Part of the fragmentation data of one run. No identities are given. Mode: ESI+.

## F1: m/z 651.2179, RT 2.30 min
{"mz": [337.1063, 338.1021, 340.1198, 465.7765, 396.9633, 341.9515, 99.0853, 222.8844, 125.0310, 194.8834, 576.1243, 510.7871, 514.8203, 582.7322, 504.7982, 516.0840, 314.9033, 436.8616], "intensity": [100, 38, 16, 13, 13, 12, 12, 11, 11, 11, 11, 11, 10, 10, 10, 10, 9, 9]}

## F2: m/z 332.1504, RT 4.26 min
{"mz": [149.0594, 105.0345, 84.9583, 106.0375, 229.0816, 165.0939, 101.8568, 100.0413, 200.0283, 150.0624, 147.1224, 292.1170, 268.9788, 195.9977, 198.0932, 153.0913, 58.8956, 144.1431], "intensity": [100, 90, 27, 25, 17, 16, 15, 15, 15, 14, 14, 14, 14, 13, 13, 13, 12, 12]}

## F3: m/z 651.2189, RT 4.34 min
{"mz": [337.1037, 338.1128, 378.9344, 409.2266, 397.2599, 385.2367, 191.1687, 414.2321, 346.1988, 467.2572, 538.8445, 337.1575, 195.1469, 226.1186, 522.1249, 462.2348, 77.0754, 209.0752], "intensity": [100, 29, 17, 17, 16, 15, 15, 15, 15, 14, 13, 13, 13, 13, 13, 12, 12, 12]}

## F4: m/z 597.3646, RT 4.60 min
{"mz": [178.1239, 216.1378, 374.2487, 131.0534, 580.3358, 354.1655, 179.1283, 467.2515, 375.2280, 244.1316, 188.1194, 210.1015, 340.1050, 453.0121, 498.8711, 86.0944, 143.1140, 262.1419], "intensity": [100, 31, 31, 19, 18, 17, 17, 15, 14, 11, 11, 11, 10, 10, 10, 10, 9, 9]}

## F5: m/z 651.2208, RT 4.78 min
{"mz": [337.1076, 338.1064, 353.7031, 339.0977, 313.1209, 335.1887, 337.1606, 363.1715, 258.2802, 414.2527, 253.1024, 316.8251, 375.2638, 450.7008, 338.9513, 213.1203, 109.0990, 260.0627], "intensity": [100, 21, 17, 15, 15, 15, 15, 15, 15, 15, 14, 14, 13, 13, 13, 13, 13, 13]}

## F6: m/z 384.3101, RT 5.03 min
{"mz": [384.3110, 184.1001, 82.0754, 195.0943, 106.0723, 285.1703, 193.1114, 212.9201, 216.9826, 197.0119, 189.0202, 109.1010, 153.0446, 347.0058, 172.0828, 99.0101, 264.0656, 359.2914], "intensity": [100, 13, 11, 11, 10, 10, 10, 10, 10, 10, 9, 9, 9, 9, 9, 8, 8, 8]}

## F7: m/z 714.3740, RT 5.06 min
{"mz": [435.2524, 436.2522, 437.2621, 149.0600, 588.1859, 95.0840, 191.0341, 399.2156, 218.0908, 582.3841, 599.0635, 354.0917, 421.9587, 173.0201, 211.1485, 312.2419, 451.2856, 431.1210], "intensity": [100, 26, 21, 11, 10, 9, 9, 9, 8, 8, 8, 8, 8, 8, 8, 8, 8, 8]}

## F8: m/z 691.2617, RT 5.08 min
{"mz": [691.2642, 660.2407, 446.9317, 337.0983, 444.9588, 633.2896, 227.1841, 591.2273, 659.2421, 586.9719, 213.9801, 370.9863, 393.0007, 673.2233, 271.1707, 306.2298, 475.0412, 224.0372], "intensity": [100, 32, 17, 17, 17, 16, 16, 16, 16, 15, 15, 14, 14, 14, 14, 13, 13, 13]}

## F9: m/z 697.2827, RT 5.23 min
{"mz": [213.1253, 337.1609, 567.2990, 337.0939, 369.0941, 215.2326, 121.0645, 164.9281, 320.0037, 197.7971, 619.9949, 509.1223, 582.2148, 163.0775, 275.1695, 289.1759, 343.9877, 454.2321], "intensity": [100, 20, 18, 17, 16, 16, 15, 15, 15, 14, 14, 13, 13, 13, 13, 13, 13, 12]}

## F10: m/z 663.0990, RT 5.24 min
{"mz": [438.1123, 627.1223, 629.1210, 440.1101, 628.1243, 663.0994, 439.1130, 212.0011, 400.0554, 630.1248, 567.1017, 441.1197, 569.1013, 366.0617, 599.1127, 627.1896, 568.1306, 510.1293], "intensity": [100, 74, 39, 37, 32, 23, 15, 12, 10, 9, 9, 6, 5, 5, 5, 5, 4, 4]}

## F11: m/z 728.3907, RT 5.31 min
{"mz": [449.2686, 450.2717, 331.2047, 596.3334, 124.0437, 451.2680, 389.2285, 597.3369, 303.2087, 337.1078, 331.2605, 611.2541, 133.1056, 633.7847, 151.0127, 210.7819, 392.8902, 699.2635], "intensity": [100, 61, 24, 19, 15, 14, 14, 14, 14, 13, 12, 12, 12, 12, 11, 11, 11, 11]}

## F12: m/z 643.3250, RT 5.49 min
{"mz": [643.3237, 573.2489, 574.2573, 210.0610, 215.0776, 228.0687, 386.8185, 196.0588, 109.1031, 163.0543, 494.1271, 498.1829, 240.8820, 246.1179, 294.1767, 453.2868, 529.2348, 137.0630], "intensity": [100, 41, 31, 23, 16, 16, 16, 15, 15, 14, 14, 14, 14, 14, 13, 13, 13, 13]}

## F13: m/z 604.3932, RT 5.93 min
{"mz": [604.3927, 380.9188, 584.4805, 586.3802, 205.1153, 131.0110, 383.9937, 291.1871, 329.1352, 149.9595, 409.0664, 163.0723, 217.1263, 425.1462, 153.1283, 432.1713, 501.2408, 522.0123], "intensity": [100, 19, 19, 18, 18, 17, 17, 17, 17, 16, 16, 16, 15, 15, 15, 15, 14, 14]}

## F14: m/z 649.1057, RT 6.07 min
{"mz": [422.1181, 613.1315, 611.1265, 335.1772, 647.0953, 337.1088, 338.1060, 426.1095, 649.1082, 424.1174, 494.1405, 614.1277, 401.0627, 612.1332, 167.1126, 647.2521, 311.1577, 189.1268], "intensity": [100, 47, 45, 25, 24, 23, 21, 20, 18, 18, 17, 17, 17, 16, 15, 14, 13, 13]}

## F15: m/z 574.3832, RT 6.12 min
{"mz": [574.3848, 337.1078, 519.3536, 115.0965, 243.2108, 265.1520, 556.3831, 132.1052, 211.1457, 388.8542, 115.1306, 447.2468, 461.0093, 438.0504, 164.9202, 226.1453, 381.1977, 478.3307], "intensity": [100, 15, 11, 11, 11, 11, 11, 10, 10, 10, 10, 9, 9, 9, 9, 9, 9, 9]}

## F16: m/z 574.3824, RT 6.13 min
{"mz": [574.3821, 198.1966, 165.0529, 332.8199, 296.2388, 548.2803, 144.1073, 197.0286, 189.1267, 104.0470, 300.8893, 303.2836, 442.2248, 301.2239, 457.8011, 237.2278, 299.2125, 140.0698], "intensity": [100, 9, 8, 8, 8, 8, 8, 8, 8, 8, 8, 8, 8, 7, 7, 7, 7, 7]}

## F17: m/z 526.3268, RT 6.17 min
{"mz": [526.3253, 337.1056, 524.3989, 107.9662, 124.9931, 279.1335, 391.2766, 273.0464, 317.0622, 176.0612, 328.1116, 145.1041, 172.1141, 172.9025, 336.1793, 343.1250, 450.7472, 264.0948], "intensity": [100, 41, 23, 16, 15, 14, 13, 13, 13, 12, 12, 12, 12, 12, 12, 12, 12, 11]}

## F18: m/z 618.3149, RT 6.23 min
{"mz": [618.3131, 337.0980, 199.1211, 91.0552, 249.1677, 531.1249, 309.2563, 335.1737, 573.1597, 159.0910, 242.2846, 149.0623, 349.1788, 408.2391, 524.2391, 558.0652, 608.5783, 109.0677], "intensity": [100, 5, 4, 4, 4, 4, 4, 4, 4, 3, 3, 3, 3, 3, 3, 3, 3, 3]}

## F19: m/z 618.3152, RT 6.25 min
{"mz": [618.3148, 452.2144, 547.2790, 454.2285, 220.0972, 83.0488, 603.1957, 181.1021, 366.2153, 167.0789, 223.1392, 346.0469, 175.0759, 107.0892, 249.1512, 180.0902, 121.1050, 575.6986], "intensity": [100, 2, 2, 2, 1, 1, 1, 1, 1, 1, 1, 1, 1, 1, 1, 1, 1, 1]}

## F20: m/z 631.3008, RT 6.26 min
{"mz": [631.2961, 573.3425, 595.3277, 575.3287, 628.2787, 228.0775, 574.3379, 148.0519, 610.2695, 193.0669, 540.2754, 534.2535, 350.1933, 191.1466, 230.0963, 558.0695, 250.1254, 223.1511], "intensity": [100, 53, 25, 21, 21, 18, 18, 16, 14, 13, 13, 13, 12, 12, 12, 12, 12, 12]}

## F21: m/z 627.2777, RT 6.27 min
{"mz": [627.2768, 539.2637, 538.2579, 609.2709, 565.2768, 533.2540, 536.2410, 610.2728, 591.2625, 540.2665, 325.2153, 592.2584, 337.1046, 288.0504, 86.1034, 584.2993, 573.3423, 568.3392], "intensity": [100, 85, 53, 49, 43, 38, 34, 32, 28, 27, 24, 22, 20, 19, 18, 17, 17, 16]}

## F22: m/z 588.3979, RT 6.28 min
{"mz": [588.4004, 182.1194, 279.1657, 347.2204, 226.1476, 204.1169, 549.4118, 155.0602, 478.8698, 84.0592, 485.2505, 414.3050, 290.1158, 367.1101, 352.7016, 414.9607, 585.3276, 503.1145], "intensity": [100, 4, 3, 2, 2, 2, 2, 2, 2, 2, 2, 2, 2, 2, 2, 2, 2, 2]}

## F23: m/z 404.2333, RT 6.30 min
{"mz": [368.2564, 404.2340, 369.2566, 107.0880, 346.2802, 125.0981, 133.0656, 341.2274, 311.1785, 113.1365, 274.8820, 369.1353, 93.0673, 131.0245, 184.1669, 299.1917, 330.9873, 370.1480], "intensity": [100, 42, 37, 17, 17, 16, 16, 16, 14, 13, 13, 13, 13, 13, 13, 12, 12, 12]}

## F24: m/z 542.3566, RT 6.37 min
{"mz": [542.3563, 486.3208, 360.2542, 195.1247, 350.9530, 127.0908, 422.2528, 425.1989, 443.2872, 140.0816, 539.9758, 147.0428, 311.1506, 359.1933, 390.1527, 315.1924, 135.0597, 385.1666], "intensity": [100, 23, 19, 10, 10, 9, 9, 9, 9, 9, 9, 8, 8, 8, 8, 8, 8, 8]}

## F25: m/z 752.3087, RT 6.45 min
{"mz": [438.1955, 440.1922, 337.1037, 439.1977, 441.1977, 402.2216, 442.1905, 404.2119, 331.1797, 246.1370, 120.0974, 455.7498, 403.2167, 221.1518, 270.8798, 164.9306, 341.1326, 373.2491], "intensity": [100, 67, 39, 36, 17, 15, 13, 12, 7, 6, 6, 6, 6, 5, 5, 5, 5, 5]}

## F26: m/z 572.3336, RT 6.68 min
{"mz": [572.3315, 288.1570, 501.2892, 313.2807, 149.0237, 333.2879, 401.2411, 137.0956, 279.1301, 401.2797, 184.1140, 154.0791, 553.3655, 337.1128, 239.2436, 371.1605, 88.0400, 383.2283], "intensity": [100, 45, 21, 11, 11, 11, 11, 11, 10, 10, 10, 10, 10, 10, 9, 9, 9, 9]}

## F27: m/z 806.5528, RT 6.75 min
{"mz": [373.2360, 456.3065, 374.2403, 375.2472, 343.2222, 371.1740, 457.3109, 370.2318, 374.3625, 177.0941, 187.8333, 704.2190, 443.2624, 162.0559, 341.1617, 213.0478, 337.1048, 669.2065], "intensity": [100, 44, 32, 18, 14, 11, 9, 9, 8, 8, 7, 7, 7, 7, 7, 6, 6, 6]}

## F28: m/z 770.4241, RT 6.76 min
{"mz": [337.1067, 456.3094, 457.3107, 338.1074, 370.2331, 733.3905, 408.2464, 384.2584, 425.0229, 302.2427, 75.0354, 406.2539, 339.1489, 391.1745, 109.0699, 343.2199, 456.3989, 571.3819], "intensity": [100, 31, 23, 17, 14, 12, 12, 11, 11, 10, 9, 9, 9, 9, 9, 9, 9, 8]}

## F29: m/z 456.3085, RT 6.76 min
{"mz": [343.2250, 456.3060, 370.2339, 257.1518, 344.2328, 258.1538, 274.0391, 380.2668, 187.0684, 254.1532, 108.0757, 141.0974, 432.1956, 175.1760, 331.1140, 223.1483, 358.2408, 195.0692], "intensity": [100, 30, 28, 18, 16, 13, 10, 9, 9, 9, 8, 8, 8, 8, 8, 8, 8, 8]}

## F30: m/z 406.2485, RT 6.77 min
{"mz": [370.2703, 406.2434, 371.2754, 117.0711, 391.2056, 265.1164, 257.0356, 370.3967, 184.1733, 121.1036, 225.0528, 131.9796, 162.0937, 203.1015, 166.1887, 95.0859, 328.2230, 241.1906], "intensity": [100, 18, 15, 15, 14, 14, 13, 13, 13, 12, 12, 11, 11, 11, 11, 11, 11, 10]}

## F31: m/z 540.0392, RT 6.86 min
{"mz": [201.9967, 203.9940, 205.9901, 355.9749, 353.9796, 385.9646, 357.9666, 383.9651, 79.0090, 358.0155, 168.0158, 312.9382, 317.3031, 321.2209, 322.1512, 343.2246, 317.9940, 203.0010], "intensity": [100, 93, 31, 15, 14, 14, 13, 12, 11, 10, 10, 10, 10, 10, 9, 9, 9, 9]}

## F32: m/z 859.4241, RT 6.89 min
{"mz": [440.2103, 442.2072, 441.2139, 443.2097, 404.2324, 444.2037, 405.2350, 445.2108, 399.1761], "intensity": [100, 62, 35, 17, 13, 8, 6, 4, 3]}

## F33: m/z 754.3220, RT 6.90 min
{"mz": [440.2107, 442.2090, 404.2304, 337.1067, 441.2127, 443.2122, 338.1015, 111.0531, 406.2407, 481.2611, 132.0756, 271.1445, 301.8764, 158.9156, 205.0724, 223.0950, 148.0860, 140.0675], "intensity": [100, 74, 28, 26, 20, 15, 14, 12, 12, 10, 10, 10, 10, 9, 8, 8, 8, 8]}

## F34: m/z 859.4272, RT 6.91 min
{"mz": [440.2098, 442.2072, 441.2137, 404.2313, 444.2012, 443.2085, 263.0943, 285.8992, 339.1160, 708.0697, 405.2477, 734.4837, 325.7826, 441.2610, 126.0287, 367.3390, 221.0984, 374.3094], "intensity": [100, 64, 38, 20, 20, 17, 7, 7, 7, 7, 6, 6, 6, 6, 6, 6, 6, 6]}

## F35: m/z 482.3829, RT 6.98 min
{"mz": [395.3130, 379.3167, 337.1084, 396.3208, 168.0828, 133.0896, 397.3214, 191.1002, 462.3678, 355.2225, 482.3813, 119.0908, 224.0967, 380.3134, 429.2132, 480.3824, 177.9999, 90.0659], "intensity": [100, 25, 13, 12, 11, 11, 10, 9, 9, 8, 8, 8, 8, 8, 8, 8, 8, 8]}

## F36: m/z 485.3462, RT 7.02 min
{"mz": [485.3446, 395.3145, 237.1179, 176.9884, 277.1877, 293.1645, 231.0386, 327.8994, 422.3473, 137.0702, 413.1734, 373.1990, 369.7624, 396.3167, 303.2528, 338.1139, 482.3436, 397.3160], "intensity": [100, 6, 4, 4, 4, 4, 4, 4, 4, 3, 3, 3, 3, 3, 3, 3, 3, 3]}

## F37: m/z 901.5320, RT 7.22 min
{"mz": [518.4930, 500.4876, 519.4990, 366.0350, 262.2549, 119.0931, 520.5054, 501.4806, 487.0747, 901.5189, 884.5391, 161.1362, 369.1742, 530.1691, 168.0443, 322.9941, 589.1226, 200.8842], "intensity": [100, 36, 36, 27, 24, 16, 15, 14, 13, 13, 12, 11, 11, 11, 11, 10, 10, 10]}

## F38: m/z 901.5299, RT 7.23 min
{"mz": [518.4950, 519.4972, 500.4825, 262.2545, 501.4946, 322.9952, 822.4539, 520.5036, 366.0435, 191.1250, 518.2132, 502.4876, 728.0336, 223.2021, 140.0652, 275.7532, 373.1952, 508.1356], "intensity": [100, 59, 36, 20, 20, 14, 12, 11, 11, 10, 9, 8, 8, 8, 7, 7, 7, 7]}

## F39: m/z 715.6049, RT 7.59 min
{"mz": [369.2987, 370.3014, 371.3025, 337.1129, 515.3163, 401.2668, 453.0840, 611.1315, 397.1810, 505.1777, 150.0640, 664.1406, 149.0989, 355.1887, 321.2098, 311.1437, 187.0223, 680.3079], "intensity": [100, 37, 18, 17, 13, 13, 13, 13, 12, 12, 12, 12, 12, 12, 12, 11, 11, 11]}

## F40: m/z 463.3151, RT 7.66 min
{"mz": [463.3143, 207.1107, 225.1207, 189.1706, 116.0476, 367.1985, 411.3329, 130.1297, 187.1556, 227.0165, 163.0113, 376.2002, 433.2338, 122.0198, 117.0712, 107.0882, 249.1210, 95.0822], "intensity": [100, 20, 15, 11, 10, 10, 10, 9, 9, 9, 9, 9, 9, 9, 9, 8, 8, 8]}

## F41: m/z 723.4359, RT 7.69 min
{"mz": [373.2099, 374.2130, 337.1122, 371.1604, 139.9007, 414.9495, 721.4304, 363.2819, 185.0461, 366.1366, 449.3226, 584.1349, 365.2015, 136.0876, 653.1684, 721.3795, 707.2299, 365.1334], "intensity": [100, 15, 10, 9, 8, 7, 7, 7, 7, 7, 7, 7, 6, 6, 6, 6, 6, 5]}

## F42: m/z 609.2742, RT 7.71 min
{"mz": [609.2711, 591.2609, 592.2689, 504.2159, 549.2526, 504.2498, 531.2387, 550.2626, 425.1582, 560.2372, 521.2765, 534.2407, 367.2039, 522.4254, 337.1011, 233.2919, 489.2306, 164.9305], "intensity": [100, 28, 24, 22, 20, 19, 19, 17, 16, 14, 13, 13, 12, 12, 12, 11, 11, 11]}

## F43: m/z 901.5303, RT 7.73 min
{"mz": [518.4921, 500.4804, 366.0354, 519.4980, 384.0411, 263.2549, 501.4742, 520.5020, 262.2542, 96.0810, 341.0092, 166.9352, 601.1573, 223.0919, 298.9993, 447.0575, 161.0022, 819.4698], "intensity": [100, 48, 44, 43, 23, 18, 16, 15, 15, 14, 13, 12, 12, 12, 12, 11, 11, 10]}

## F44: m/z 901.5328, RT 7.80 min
{"mz": [518.4916, 519.4943, 366.0318, 500.4816, 262.2557, 322.9977, 495.2424, 365.1863, 575.1569, 349.2270, 520.4960, 385.2025, 203.9612, 822.4593, 535.3263, 291.2314, 430.8998, 435.0858], "intensity": [100, 51, 33, 29, 21, 18, 16, 14, 13, 13, 13, 13, 13, 13, 12, 12, 12, 12]}

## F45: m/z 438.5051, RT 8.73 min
{"mz": [438.5023, 256.2304, 271.0565, 185.0460, 283.0598, 216.0674, 184.9811, 58.9522, 182.1103, 113.0036, 168.0366, 260.1270, 186.8947, 280.1177, 137.0539, 152.1117, 188.0351, 200.8616], "intensity": [100, 10, 10, 9, 8, 8, 8, 7, 7, 7, 7, 7, 7, 6, 6, 6, 6, 6]}

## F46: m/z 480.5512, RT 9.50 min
{"mz": [480.5476, 337.1042, 140.9962, 139.1119, 378.8310, 148.0767, 203.1757, 270.3219, 230.9875, 164.0360, 158.0227, 423.1939, 145.0972, 90.9796, 195.1252, 127.1517, 191.1088, 205.0501], "intensity": [100, 14, 14, 12, 12, 12, 12, 12, 11, 11, 11, 11, 10, 10, 10, 10, 10, 9]}

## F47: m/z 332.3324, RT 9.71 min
{"mz": [149.0601, 195.0749, 217.9413, 124.1036, 91.0515, 162.1014, 273.1581, 163.1128, 151.1081, 105.0349, 241.2742, 106.0928, 91.0818, 134.1097, 165.1093, 240.2692, 93.0732, 119.1473], "intensity": [100, 16, 14, 13, 12, 12, 12, 11, 11, 11, 10, 10, 10, 10, 9, 9, 9, 9]}

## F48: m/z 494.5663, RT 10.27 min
{"mz": [494.5685, 198.9981, 270.3130, 168.0366, 229.0759, 232.0671, 164.9485, 187.9452, 58.9522, 107.9643, 242.2926, 197.0178, 162.9556, 371.1744, 445.5046, 364.1806, 365.1444, 180.0747], "intensity": [100, 14, 14, 13, 12, 12, 12, 12, 11, 10, 10, 10, 10, 10, 10, 10, 9, 9]}

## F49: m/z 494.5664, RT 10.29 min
{"mz": [494.5656, 146.0612, 185.9203, 270.3152, 242.2836, 167.1153, 322.2012, 205.0355, 176.0640, 244.1264, 339.9110, 395.3966, 153.0914, 213.0073, 310.0824, 145.9627, 307.1143, 54.9563], "intensity": [100, 11, 11, 9, 9, 9, 9, 8, 8, 8, 8, 8, 8, 8, 8, 8, 8, 8]}

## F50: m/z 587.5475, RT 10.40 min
{"mz": [587.5477, 167.0766, 152.0086, 202.1141, 147.0164, 287.1205, 242.1271, 337.2406, 99.1229, 133.1033, 185.0701, 529.0385, 303.9626, 175.0341, 178.0052, 183.0448, 337.0982, 218.0850], "intensity": [100, 10, 10, 10, 10, 9, 9, 9, 9, 9, 9, 9, 8, 8, 8, 8, 8, 8]}

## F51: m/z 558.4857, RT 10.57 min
{"mz": [558.4869, 86.0427, 302.8719, 162.1545, 218.9636, 261.1119, 179.1208, 324.9005, 141.1376, 233.0308, 300.2863, 151.0152, 175.1893, 265.2784, 277.1080, 89.0632, 239.0900, 241.0889], "intensity": [100, 10, 7, 7, 7, 7, 7, 7, 7, 7, 6, 6, 6, 6, 6, 6, 6, 6]}

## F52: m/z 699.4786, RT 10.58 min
{"mz": [699.4794, 613.4446, 558.4866, 614.4454, 615.4548, 524.5446, 234.1761, 424.1054, 497.3273, 323.1436, 346.9762, 253.1403, 423.1439, 427.1483, 506.3400, 182.0779, 268.8517, 206.1955], "intensity": [100, 23, 21, 12, 12, 9, 9, 8, 8, 8, 8, 8, 8, 8, 8, 8, 8, 7]}

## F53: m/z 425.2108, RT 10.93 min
{"mz": [237.1082, 137.0583, 309.1864, 133.0902, 182.8794, 132.9839, 293.2014, 211.0907, 227.0221, 229.0453, 253.0957, 283.0758, 127.0795, 320.8283, 219.1458, 324.3199, 311.1242, 364.9840], "intensity": [100, 90, 69, 66, 59, 58, 56, 54, 54, 54, 54, 54, 53, 52, 51, 51, 49, 49]}

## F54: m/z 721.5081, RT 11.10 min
{"mz": [685.4296, 663.4623, 216.9234, 274.8926, 551.3268, 237.1118, 117.0940, 329.2110, 504.7851, 555.4378, 344.2014, 382.1263, 459.7091, 608.3922, 291.2142, 330.0122, 519.2502, 525.8024], "intensity": [100, 24, 22, 17, 16, 16, 15, 15, 14, 14, 13, 13, 13, 13, 13, 13, 13, 13]}

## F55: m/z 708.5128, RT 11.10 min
{"mz": [607.3931, 551.3290, 495.2650, 664.4594, 608.3986, 663.4550, 552.3327, 553.3318, 496.2702, 609.4005, 216.9272, 664.5197, 551.3956, 210.0873, 387.0811, 147.0213, 318.8524, 389.7803], "intensity": [100, 69, 59, 41, 33, 30, 25, 18, 17, 11, 11, 10, 9, 8, 8, 8, 8, 8]}

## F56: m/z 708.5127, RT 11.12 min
{"mz": [607.3893, 551.3287, 495.2680, 663.4476, 608.3930, 552.3303, 439.2034, 664.4574, 609.4072, 665.4592, 496.2690, 218.9193, 424.2565, 103.0215, 311.1819, 172.0331, 239.2373, 553.2903], "intensity": [100, 71, 52, 50, 39, 35, 26, 26, 22, 18, 17, 14, 13, 12, 12, 12, 12, 12]}

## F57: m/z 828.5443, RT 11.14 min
{"mz": [166.0995, 165.1147, 167.1011, 168.1142, 216.9229, 167.0775, 148.0896, 226.9549, 165.0731, 232.8968, 124.0890, 149.1423, 432.3644, 648.4855, 278.1243, 129.0974, 347.9908, 469.3128], "intensity": [100, 30, 19, 17, 14, 12, 11, 9, 9, 8, 8, 8, 8, 8, 8, 8, 7, 7]}

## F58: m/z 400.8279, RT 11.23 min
{"mz": [399.3107, 216.9232, 399.2150, 217.0182, 232.9098, 345.2054, 297.7021, 99.1092, 90.9738, 150.1252, 361.1747, 173.1329, 288.1661, 399.1042, 113.0628, 283.2338, 363.1834, 95.0358], "intensity": [100, 35, 32, 24, 20, 20, 19, 19, 18, 18, 18, 17, 17, 17, 17, 17, 17, 17]}

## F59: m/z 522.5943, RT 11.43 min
{"mz": [522.5925, 137.0605, 90.9792, 133.0870, 520.5811, 273.1410, 520.3906, 327.1358, 209.1081, 217.0642, 104.0063, 208.8926, 191.0241, 235.1378, 200.9567, 226.0346, 124.0878, 337.0866], "intensity": [100, 21, 14, 13, 13, 12, 12, 12, 12, 12, 11, 11, 10, 10, 10, 10, 10, 10]}

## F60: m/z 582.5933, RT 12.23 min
{"mz": [282.2767, 299.3055, 579.4889, 218.9162, 281.2971, 216.9238, 537.5400, 300.3075, 167.0096, 148.0157, 190.0190, 231.0592, 239.9941, 283.2823, 311.3116, 541.0567, 139.0364, 193.1001], "intensity": [100, 40, 24, 23, 23, 17, 17, 17, 15, 15, 15, 15, 15, 14, 14, 14, 14, 14]}

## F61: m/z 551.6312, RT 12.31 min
{"mz": [551.6343, 147.0154, 355.1566, 216.9222, 233.0263, 281.1366, 148.9849, 220.9183, 211.9381, 215.9972, 221.1370, 260.9579, 297.1122, 270.9844, 104.0073, 493.2621, 218.9198, 310.8705], "intensity": [100, 28, 27, 25, 24, 22, 22, 22, 20, 20, 20, 20, 20, 19, 18, 18, 18, 18]}

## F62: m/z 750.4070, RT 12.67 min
{"mz": [709.3809, 711.3831, 216.9259, 712.3759, 284.9162, 710.3846, 510.5646, 420.8801, 233.1742, 226.9589, 709.6332, 444.0258, 283.2744, 275.0150, 568.9630, 277.1487, 451.2679, 523.4816], "intensity": [100, 91, 58, 36, 34, 32, 28, 25, 24, 23, 21, 20, 20, 19, 18, 18, 18, 18]}

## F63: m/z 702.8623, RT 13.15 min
{"mz": [226.9533, 232.8914, 158.9617, 362.9224, 216.9331, 251.2560, 567.0667, 90.9785, 410.8575, 218.9697, 298.9688, 227.0076, 432.9280, 498.9072, 159.9700, 662.7333, 433.8549, 243.2080], "intensity": [100, 24, 22, 17, 16, 16, 15, 14, 14, 14, 14, 13, 13, 13, 13, 12, 12, 12]}

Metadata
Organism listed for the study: Porites
Mass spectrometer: maXis
Method: maXis QTOF
Dataset: Coral Interface Metabolomics
